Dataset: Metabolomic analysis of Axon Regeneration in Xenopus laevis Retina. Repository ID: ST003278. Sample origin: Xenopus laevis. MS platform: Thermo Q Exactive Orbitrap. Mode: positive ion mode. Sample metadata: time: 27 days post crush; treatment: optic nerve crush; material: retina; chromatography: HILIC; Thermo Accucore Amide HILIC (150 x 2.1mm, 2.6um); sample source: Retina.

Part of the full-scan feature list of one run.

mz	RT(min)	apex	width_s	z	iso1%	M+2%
520.331	2.14	2.5e6	4	-	-	-
296.242	2.14	2.5e6	4	-	-	-
251.185	2.14	2.5e6	3	-	-	-
312.362	2.14	2.5e6	5	-	-	-
127.123	2.14	2.4e6	5	-	-	-
91.054	2.14	2.4e6	4	-	-	-
742.448	2.14	2.4e6	4	1	44	-
506.323	2.14	2.3e6	4	-	-	-
195.122	2.14	2.3e6	5	-	-	-
277.104	2.14	2.3e6	4	-	-	-
437.235	2.14	2.2e6	4	-	-	-
516.388	2.14	2.2e6	4	-	-	-
285.289	2.14	2.2e6	4	-	-	-
338.260	2.14	2.2e6	4	-	-	-
537.338	2.14	2.2e6	4	1	42	-
509.286	2.14	2.2e6	3	-	-	-
268.211	2.14	2.2e6	3	-	-	-
449.286	2.14	2.1e6	4	1	25	-
416.284	2.14	2.1e6	4	1	9	-
405.052	2.14	2.1e6	6	-	-	-
497.235	2.14	2.1e6	4	-	-	-
188.164	2.14	2.1e6	5	-	-	-
581.365	2.14	2.1e6	4	-	-	-
374.341	2.14	2.1e6	4	-	-	-
719.351	2.14	2.0e6	4	-	-	-
483.247	2.14	2.0e6	4	-	-	-
114.128	2.14	1.9e6	4	-	-	-
511.084	2.14	1.9e6	6	-	-	-
752.514	2.14	1.9e6	5	1	32	-
387.086	2.14	1.8e6	3	-	-	-
195.149	2.14	1.8e6	5	-	-	-
330.315	2.14	1.8e6	5	-	-	-
215.125	2.14	1.8e6	5	-	-	-
271.274	2.14	1.8e6	4	-	-	-
550.349	2.14	1.7e6	3	-	-	-
71.074	2.14	1.7e6	8	-	-	-
129.139	2.14	1.7e6	4	-	-	-
270.315	2.14	1.7e6	3	-	-	-
146.980	2.14	1.7e6	6	-	-	-
101.108	2.14	1.6e6	6	-	-	-
302.284	2.14	1.6e6	6	-	-	-
255.156	2.14	1.6e6	5	-	-	-
299.305	2.14	1.6e6	4	-	-	-
193.181	2.14	1.6e6	7	-	-	-
495.089	2.14	1.6e6	5	-	-	-
258.278	2.14	1.6e6	4	-	-	-
81.988	2.14	1.6e6	4	-	-	-
239.148	2.14	1.6e6	4	-	-	-
434.266	2.14	1.6e6	6	-	-	-
428.336	2.14	1.6e6	5	-	-	-
633.296	2.14	1.6e6	6	-	-	-
97.076	2.14	1.5e6	6	-	-	-
350.166	2.14	1.5e6	4	-	-	-
564.358	2.14	1.5e6	4	-	-	-
763.378	2.14	1.5e6	8	-	-	-
571.300	2.14	1.5e6	4	-	-	-
71.082	2.14	1.5e6	4	-	-	-
122.096	2.14	1.5e6	7	-	-	-
499.221	2.14	1.5e6	8	-	-	-
479.094	2.14	1.4e6	3	-	-	-
116.143	2.14	1.4e6	7	-	-	-
115.123	2.14	1.4e6	4	-	-	-
150.127	2.14	1.4e6	6	-	-	-
94.065	2.14	1.4e6	10	-	-	-
786.475	2.14	1.4e6	4	-	-	-
326.253	2.14	1.4e6	4	-	-	-
254.284	2.14	1.3e6	7	-	-	-
481.261	2.14	1.3e6	4	-	-	-
277.077	2.14	1.3e6	7	-	-	-
208.117	2.14	1.3e6	4	-	-	-
462.297	2.14	1.2e6	5	-	-	-
615.326	2.14	1.2e6	4	-	-	-
158.154	2.14	1.2e6	6	-	-	-
222.170	2.14	1.2e6	4	-	-	-
625.391	2.14	1.2e6	4	-	-	-
90.092	2.14	1.1e6	4	-	-	-
342.211	2.14	1.1e6	8	-	-	-
659.352	2.14	1.1e6	4	-	-	-
400.305	2.14	1.1e6	6	-	-	-
155.154	2.14	1.1e6	4	-	-	-
202.180	2.14	1.1e6	5	-	-	-
172.133	2.14	1.0e6	8	-	-	-
589.271	2.14	1.0e6	7	-	-	-
240.967	2.14	1.0e6	7	-	-	-
560.414	2.14	1.0e6	5	-	-	-
82.053	2.14	1.0e6	7	-	-	-
541.261	2.14	9.6e5	5	-	-	-
283.174	2.14	9.5e5	6	-	-	-
280.190	2.14	9.2e5	7	-	-	-
144.138	2.14	9.2e5	7	-	-	-
228.232	2.14	9.1e5	6	-	-	-
474.291	2.14	8.8e5	4	-	-	-
482.404	2.14	8.8e5	6	-	-	-
354.284	2.14	8.8e5	5	-	-	-
460.310	2.14	8.6e5	4	-	-	-
291.216	2.14	8.5e5	6	-	-	-
126.128	2.14	8.1e5	7	-	-	-
439.221	2.14	8.1e5	7	-	-	-
342.101	2.14	8.0e5	7	-	-	-
85.077	2.14	8.0e5	4	-	-	-
594.375	2.14	7.6e5	4	-	-	-
183.149	2.14	7.5e5	8	-	-	-
389.250	2.14	7.5e5	6	-	-	-
403.192	2.14	7.3e5	8	-	-	-
174.185	2.14	7.2e5	5	-	-	-
536.364	2.14	7.0e5	4	-	-	-
405.260	2.14	6.9e5	7	-	-	-
703.377	2.14	6.8e5	4	-	-	-
608.383	2.14	6.8e5	4	-	-	-
114.066	2.14	6.5e5	4	-	-	-
350.326	2.14	6.3e5	6	-	-	-
340.257	2.14	6.2e5	8	-	-	-
525.287	2.14	6.1e5	4	-	-	-
134.096	2.14	5.9e5	8	-	-	-
173.078	2.14	5.8e5	6	-	-	-
169.170	2.14	5.7e5	7	-	-	-
120.081	2.14	5.7e5	7	-	-	-
87.703	2.14	5.6e5	5	-	-	-
464.294	2.14	5.6e5	10	-	-	-
504.337	2.14	5.6e5	8	-	-	-
430.264	2.14	5.5e5	6	-	-	-
425.286	2.14	5.4e5	6	-	-	-
250.201	2.14	5.4e5	4	-	-	-
512.414	2.14	5.3e5	6	-	-	-
309.226	2.14	5.1e5	7	-	-	-
117.102	2.14	5.0e5	8	-	-	-
230.247	2.14	4.6e5	6	-	-	-
441.175	2.14	4.6e5	4	-	-	-
573.409	2.18	1.9e5	6	-	-	-
87.699	2.18	1.8e5	6	-	-	-
556.440	2.18	1.7e5	5	-	-	-
526.429	2.18	1.5e5	6	-	-	-
87.092	2.35	2.6e6	4	-	-	-
328.232	2.35	2.6e6	4	1	16	-
654.396	2.35	2.5e6	4	-	-	-
240.180	2.35	2.2e6	4	1	16	-
141.138	2.35	2.2e6	4	-	-	-
308.242	2.35	2.2e6	4	-	-	-
284.337	2.35	2.0e6	6	-	-	-
132.003	2.35	1.8e6	4	-	-	-
296.242	2.35	1.6e6	4	1	15	-
444.331	2.35	1.6e6	4	1	24	-
130.159	2.35	1.5e6	4	-	-	-
196.206	2.35	1.5e6	4	1	12	-
366.291	2.35	1.4e6	4	-	-	-
182.190	2.35	1.3e6	4	1	17	-
168.157	2.35	1.3e6	4	-	-	-
472.362	2.35	1.3e6	4	1	22	-
195.122	2.35	1.2e6	4	-	-	-
264.092	2.35	1.2e6	4	-	-	-
212.149	2.35	1.2e6	4	-	-	-
251.185	2.35	1.2e6	4	-	-	-
478.292	2.35	1.1e6	4	-	-	-
271.274	2.35	1.0e6	4	-	-	-
195.149	2.35	9.9e5	4	-	-	-
306.306	2.35	9.6e5	4	-	-	-
215.125	2.35	9.6e5	4	-	-	-
277.104	2.35	9.5e5	4	-	-	-
284.341	2.35	9.3e5	5	-	-	-
336.273	2.35	9.0e5	4	-	-	-
234.204	2.35	8.9e5	5	-	-	-
91.054	2.35	8.4e5	4	-	-	-
115.123	2.35	8.2e5	4	-	-	-
114.111	2.35	8.2e5	4	-	-	-
129.138	2.35	8.1e5	4	-	-	-
527.274	2.35	8.0e5	4	1	8	-
320.294	2.35	8.0e5	4	-	-	-
497.235	2.35	7.9e5	4	-	-	-
581.365	2.35	7.8e5	4	-	-	-
374.341	2.35	7.6e5	4	-	-	-
208.118	2.35	7.5e5	4	-	-	-
250.201	2.35	6.9e5	4	-	-	-
350.166	2.35	6.8e5	8	-	-	-
571.299	2.35	6.7e5	6	-	-	-
433.283	2.35	6.7e5	6	-	-	-
416.284	2.35	6.2e5	4	-	-	-
564.358	2.35	6.1e5	4	1	7	-
524.315	2.35	6.1e5	4	-	-	-
291.215	2.35	6.1e5	6	-	-	-
347.130	2.35	6.0e5	5	-	-	-
625.391	2.35	6.0e5	5	-	-	-
428.336	2.35	5.9e5	4	-	-	-
612.367	2.35	5.8e5	4	-	-	-
523.322	2.35	5.8e5	4	-	-	-
298.346	2.35	5.6e5	6	-	-	-
326.253	2.35	5.3e5	4	-	-	-
462.297	2.35	5.3e5	4	-	-	-
82.053	2.35	5.2e5	4	-	-	-
144.138	2.35	5.1e5	9	-	-	-
400.305	2.35	4.9e5	4	-	-	-
700.419	2.35	4.7e5	5	-	-	-
477.309	2.35	4.7e5	4	-	-	-
284.320	2.35	4.7e5	12	-	-	-
90.092	2.35	4.3e5	4	-	-	-
277.077	2.35	4.2e5	4	-	-	-
183.162	2.35	4.2e5	9	-	-	-
550.349	2.35	4.2e5	5	-	-	-
148.096	2.35	4.2e5	4	-	-	-
276.268	2.35	4.2e5	5	-	-	-
155.118	2.35	4.1e5	5	-	-	-
123.971	2.35	4.1e5	4	-	-	-
460.310	2.35	4.1e5	4	-	-	-
332.270	2.35	4.0e5	5	-	-	-
314.324	2.35	4.0e5	6	-	-	-
173.078	2.35	3.8e5	4	-	-	-
230.247	2.35	3.7e5	5	-	-	-
743.452	2.35	3.6e5	4	-	-	-
350.326	2.35	3.6e5	6	-	-	-
174.185	2.35	3.6e5	6	-	-	-
280.190	2.35	3.6e5	10	-	-	-
796.540	2.35	3.6e5	6	-	-	-
141.102	2.35	3.4e5	5	-	-	-
129.102	2.35	3.3e5	4	-	-	-
233.174	2.35	3.2e5	8	-	-	-
278.232	2.35	3.2e5	5	-	-	-
186.185	2.35	3.1e5	5	-	-	-
608.384	2.35	3.1e5	5	-	-	-
474.290	2.35	3.0e5	4	-	-	-
789.301	2.35	3.0e5	4	-	-	-
417.208	2.35	3.0e5	6	-	-	-
551.352	2.35	2.9e5	3	-	-	-
206.102	2.35	2.9e5	4	-	-	-
159.113	2.35	2.9e5	7	-	-	-
557.178	2.35	2.8e5	9	-	-	-
332.212	2.35	2.8e5	7	-	-	-
521.335	2.35	2.7e5	4	-	-	-
536.364	2.35	2.7e5	4	-	-	-
169.170	2.35	2.7e5	6	-	-	-
176.143	2.35	2.7e5	5	-	-	-
97.040	2.35	2.6e5	4	-	-	-
362.304	2.35	2.6e5	5	-	-	-
340.393	2.35	2.6e5	6	-	-	-
349.328	2.35	2.6e5	5	-	-	-
507.327	2.35	2.6e5	5	-	-	-
787.477	2.35	2.5e5	5	-	-	-
340.257	2.35	2.5e5	6	-	-	-
403.192	2.35	2.5e5	6	-	-	-
830.500	2.35	2.5e5	6	-	-	-
342.211	2.35	2.4e5	6	-	-	-
425.286	2.35	2.4e5	4	-	-	-
87.699	2.35	2.4e5	4	-	-	-
143.118	2.35	2.4e5	4	-	-	-
744.445	2.35	2.3e5	5	-	-	-
91.054	2.35	2.3e5	4	-	-	-
158.964	2.35	2.3e5	4	-	-	-
257.266	2.35	2.3e5	6	-	-	-
272.258	2.35	2.2e5	6	-	-	-
315.308	2.35	2.2e5	7	-	-	-
408.244	2.35	2.2e5	6	-	-	-
594.375	2.35	2.2e5	9	-	-	-
517.391	2.35	2.1e5	3	-	-	-
526.430	2.35	2.1e5	4	-	-	-
286.310	2.35	2.0e5	6	-	-	-
571.120	2.35	2.0e5	5	-	-	-
259.282	2.35	1.9e5	7	-	-	-
179.035	2.35	1.9e5	5	-	-	-
441.176	2.35	1.8e5	8	-	-	-
789.322	2.35	1.8e5	6	-	-	-
452.320	2.35	1.7e5	6	-	-	-
373.262	2.35	1.7e5	13	-	-	-
634.450	2.35	1.7e5	8	-	-	-
546.398	2.35	1.7e5	6	-	-	-
110.071	2.40	3.3e5	9	-	-	-
114.066	2.40	2.2e5	9	-	-	-
134.096	2.40	2.1e5	6	-	-	-
657.396	2.40	1.9e5	7	-	-	-
460.274	2.40	1.9e5	4	-	-	-
209.201	2.40	1.7e5	8	-	-	-
380.336	2.40	1.6e5	6	-	-	-
393.208	2.45	2.6e6	4	1	13	-
132.003	2.45	2.6e6	6	-	-	-
313.198	2.45	2.5e6	4	-	-	-
139.123	2.45	2.5e6	4	-	-	-
597.338	2.45	2.5e6	5	1	47	-
409.182	2.45	2.5e6	5	-	-	-
675.325	2.45	2.4e6	8	-	-	-
81.045	2.45	2.4e6	4	-	-	-
522.318	2.45	2.4e6	4	-	-	-
155.144	2.45	2.4e6	6	-	-	-
587.273	2.45	2.3e6	5	-	-	-
146.019	2.45	2.3e6	6	-	-	-
115.123	2.45	2.2e6	4	-	-	-
147.121	2.45	2.2e6	7	-	-	-
365.156	2.45	2.2e6	4	-	-	-
116.107	2.45	2.1e6	6	-	-	-
144.982	2.45	2.1e6	6	-	-	-
321.130	2.45	2.1e6	6	-	-	-
314.304	2.45	2.1e6	5	-	-	-
123.079	2.45	2.0e6	4	-	-	-
476.305	2.45	1.9e6	4	1	26	-
312.289	2.45	1.9e6	5	-	-	-
296.294	2.45	1.9e6	7	-	-	-
270.278	2.45	1.8e6	4	1	24	-
698.422	2.45	1.8e6	4	1	57	-
118.086	2.45	1.8e6	5	-	-	-
348.325	2.45	1.8e6	5	-	-	-
371.091	2.45	1.7e6	4	1	30	-
160.133	2.45	1.7e6	6	-	-	-
444.331	2.45	1.7e6	4	-	-	-
313.320	2.45	1.7e6	4	1	32	-
641.365	2.45	1.7e6	7	-	-	-
285.327	2.45	1.7e6	7	-	-	-
153.138	2.45	1.6e6	4	-	-	-
340.320	2.45	1.6e6	7	-	-	-
279.083	2.45	1.6e6	5	-	-	-
493.312	2.45	1.6e6	4	1	29	-
368.424	2.45	1.6e6	4	1	34	-
437.235	2.45	1.6e6	4	1	22	-
242.284	2.45	1.6e6	4	-	-	-
111.092	2.45	1.5e6	4	-	-	-
537.339	2.45	1.5e6	4	-	-	-
414.335	2.45	1.5e6	8	-	-	-
366.291	2.45	1.5e6	4	1	36	48
509.286	2.45	1.5e6	7	-	-	-
742.448	2.45	1.4e6	4	1	25	-
453.208	2.45	1.4e6	5	-	-	-
368.351	2.45	1.4e6	10	-	-	-
372.258	2.45	1.4e6	3	-	-	-
581.364	2.45	1.4e6	5	1	42	-
708.487	2.45	1.3e6	4	1	47	-
285.289	2.45	1.3e6	4	-	-	-
685.391	2.45	1.3e6	6	-	-	-
81.988	2.45	1.2e6	6	-	-	-
338.260	2.45	1.2e6	4	-	-	-
449.286	2.45	1.2e6	7	-	-	-
481.261	2.45	1.2e6	4	-	-	-
520.331	2.45	1.2e6	4	-	-	-
527.273	2.45	1.2e6	4	-	-	-
719.352	2.45	1.2e6	8	-	-	-
299.305	2.45	1.2e6	6	-	-	-
270.315	2.45	1.2e6	4	-	-	-
228.232	2.45	1.2e6	6	-	-	-
146.980	2.45	1.1e6	8	-	-	-
312.362	2.45	1.1e6	4	-	-	-
405.052	2.45	1.1e6	4	-	-	-
127.123	2.45	1.1e6	4	-	-	-
100.112	2.45	1.1e6	4	-	-	-
387.086	2.45	1.1e6	5	-	-	-
497.234	2.45	1.1e6	7	-	-	-
472.362	2.45	1.1e6	4	-	-	-
729.417	2.45	1.1e6	8	-	-	-
196.206	2.45	1.1e6	6	-	-	-
330.315	2.45	1.1e6	13	-	-	-
215.125	2.45	1.1e6	5	-	-	-
119.118	2.45	1.1e6	7	-	-	-
277.104	2.45	1.0e6	7	-	-	-
483.247	2.45	1.0e6	4	-	-	-
74.072	2.45	1.0e6	7	-	-	-
752.514	2.45	1.0e6	4	-	-	-
268.211	2.45	9.7e5	4	-	-	-
296.242	2.45	9.6e5	4	-	-	-
91.054	2.45	9.4e5	4	-	-	-
101.108	2.45	9.4e5	6	-	-	-
763.378	2.45	9.3e5	8	-	-	-
516.388	2.45	9.2e5	4	-	-	-
511.084	2.45	9.2e5	4	-	-	-
114.128	2.45	9.2e5	4	-	-	-
71.082	2.45	9.1e5	4	-	-	-
589.270	2.45	9.0e5	8	-	-	-
524.315	2.45	9.0e5	4	-	-	-
625.390	2.45	8.9e5	5	-	-	-
495.089	2.45	8.8e5	6	-	-	-
506.323	2.45	8.8e5	4	-	-	-
258.278	2.45	8.7e5	4	-	-	-
564.358	2.45	8.6e5	4	-	-	-
571.299	2.45	8.6e5	6	-	-	-
479.094	2.45	8.3e5	6	-	-	-
615.325	2.45	8.3e5	5	-	-	-
302.284	2.45	8.2e5	5	-	-	-
239.148	2.45	8.1e5	10	-	-	-
94.065	2.45	7.9e5	7	-	-	-
122.096	2.45	7.6e5	5	-	-	-
338.149	2.45	7.3e5	5	-	-	-
389.250	2.45	7.2e5	6	-	-	-
786.473	2.45	7.1e5	5	-	-	-
74.096	2.45	7.0e5	6	-	-	-
499.221	2.45	6.9e5	4	-	-	-
106.065	2.45	6.8e5	5	-	-	-
97.076	2.45	6.7e5	4	-	-	-
326.253	2.45	6.5e5	4	-	-	-
108.081	2.45	6.5e5	6	-	-	-
460.310	2.45	6.0e5	3	-	-	-
158.154	2.45	5.9e5	5	-	-	-
155.154	2.45	5.7e5	4	-	-	-
82.053	2.45	5.5e5	5	-	-	-
669.416	2.45	5.5e5	6	-	-	-
434.266	2.45	5.5e5	9	-	-	-
193.133	2.45	5.4e5	5	-	-	-
150.127	2.45	5.2e5	12	-	-	-
90.092	2.45	5.2e5	5	-	-	-
400.305	2.45	5.0e5	4	-	-	-
560.414	2.45	5.0e5	3	-	-	-
388.393	2.45	4.9e5	6	-	-	-
773.443	2.45	4.9e5	6	-	-	-
202.180	2.45	4.8e5	6	-	-	-
354.284	2.45	4.8e5	5	-	-	-
386.238	2.45	4.7e5	6	-	-	-
334.286	2.45	4.3e5	5	-	-	-
309.246	2.45	4.3e5	4	-	-	-
340.356	2.45	4.2e5	10	-	-	-
